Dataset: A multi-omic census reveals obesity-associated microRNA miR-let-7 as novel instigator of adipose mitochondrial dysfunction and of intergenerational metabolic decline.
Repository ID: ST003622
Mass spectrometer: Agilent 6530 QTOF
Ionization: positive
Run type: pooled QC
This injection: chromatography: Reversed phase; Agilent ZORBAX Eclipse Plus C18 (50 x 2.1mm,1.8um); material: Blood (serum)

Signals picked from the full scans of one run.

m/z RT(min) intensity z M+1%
947.564 4.71 2.9e3 1 54
146.980 4.71 1.2e3 - -
800.853 4.72 3.0e3 2 89
216.126 4.72 9.4e2 - -
330.205 4.72 9.0e2 - -
172.958 4.72 7.4e2 - -
328.117 4.73 2.4e3 - -
417.132 4.73 1.8e3 - -
190.031 4.73 8.4e2 - -
811.840 4.73 7.7e2 1 54
230.141 4.73 7.2e2 - -
740.460 4.73 1.3e3 1 42
379.248 4.73 1.3e3 - -
861.381 4.73 7.8e2 - -
324.995 4.74 1.3e3 - -
309.131 4.74 9.4e2 - -
115.078 4.74 7.2e2 - -
274.180 4.74 2.6e3 1 26
419.314 4.74 8.0e2 - -
371.137 4.75 2.2e3 - -
109.101 4.75 2.0e3 - -
353.171 4.75 7.6e2 - -
127.112 4.75 2.2e3 - -
157.086 4.75 2.0e3 - -
270.043 4.75 1.7e3 - -
130.046 4.75 8.4e2 - -
347.205 4.75 7.9e2 - -
433.123 4.75 7.7e2 - -
154.967 4.75 7.2e2 - -
401.261 4.76 1.4e3 - -
270.039 4.76 1.2e3 - -
204.123 4.76 1.2e3 - -
103.956 4.76 9.0e2 - -
373.104 4.76 2.7e3 - -
182.190 4.76 2.0e3 - -
395.086 4.76 1.8e3 - -
460.172 4.76 1.6e3 - -
144.982 4.77 2.1e3 - -
483.141 4.77 1.3e3 - -
255.121 4.77 1.1e3 - -
341.124 4.77 1.1e3 - -
122.963 4.77 9.0e2 - -
930.487 4.77 8.0e2 - -
461.156 4.77 1.3e3 - -
90.508 4.77 1.0e3 - -
145.048 4.77 8.5e2 - -
439.180 4.77 7.4e2 - -
358.266 4.78 1.6e3 - -
924.012 4.78 9.8e2 - -
801.434 4.79 1.1e3 - -
146.981 4.79 1.2e3 - -
166.092 4.79 7.8e2 - -
77.039 4.80 4.4e3 - -
995.165 4.80 4.3e3 1 46
173.024 4.80 4.0e3 - -
165.090 4.80 3.4e3 - -
1014.484 4.80 3.2e3 2 115
659.147 4.80 2.9e3 - -
209.117 4.80 2.6e3 - -
957.213 4.80 2.0e3 - -
979.198 4.80 1.9e3 - -
125.000 4.80 1.8e3 - -
941.236 4.80 1.6e3 1 51
1027.104 4.80 1.5e3 - -
377.057 4.80 1.5e3 - -
1001.183 4.80 1.4e3 - -
420.150 4.80 1.3e3 - -
963.218 4.80 1.2e3 - -
249.107 4.80 8.9e2 - -
103.054 4.80 8.8e2 - -
105.047 4.80 8.0e2 - -
602.266 4.80 8.0e2 - -
417.128 4.80 4.2e3 - -
349.062 4.80 3.1e3 - -
173.025 4.80 2.9e3 - -
395.147 4.80 2.6e3 - -
689.082 4.80 2.3e3 - -
1017.153 4.80 1.8e3 1 52
1011.139 4.80 1.2e3 1 48
402.019 4.80 1.2e3 - -
1025.475 4.80 9.6e2 1 66
601.267 4.80 9.4e2 - -
310.099 4.80 9.3e2 - -
676.661 4.80 8.9e2 3 121
119.087 4.80 7.3e2 - -
147.080 4.81 1.5e3 - -
367.031 4.81 1.1e3 - -
98.983 4.81 1.0e3 - -
172.133 4.81 8.3e2 - -
679.125 4.82 1.7e3 - -
737.659 4.82 8.5e2 - -
406.206 4.82 3.3e3 2 44
407.205 4.82 9.9e2 - -
943.991 4.82 8.9e2 - -
960.415 4.83 3.7e3 2 111
220.137 4.83 3.3e3 - -
635.293 4.83 3.0e3 3 82
480.965 4.83 1.2e3 - -
640.282 4.83 7.2e2 - -
897.942 4.84 3.5e3 2 102
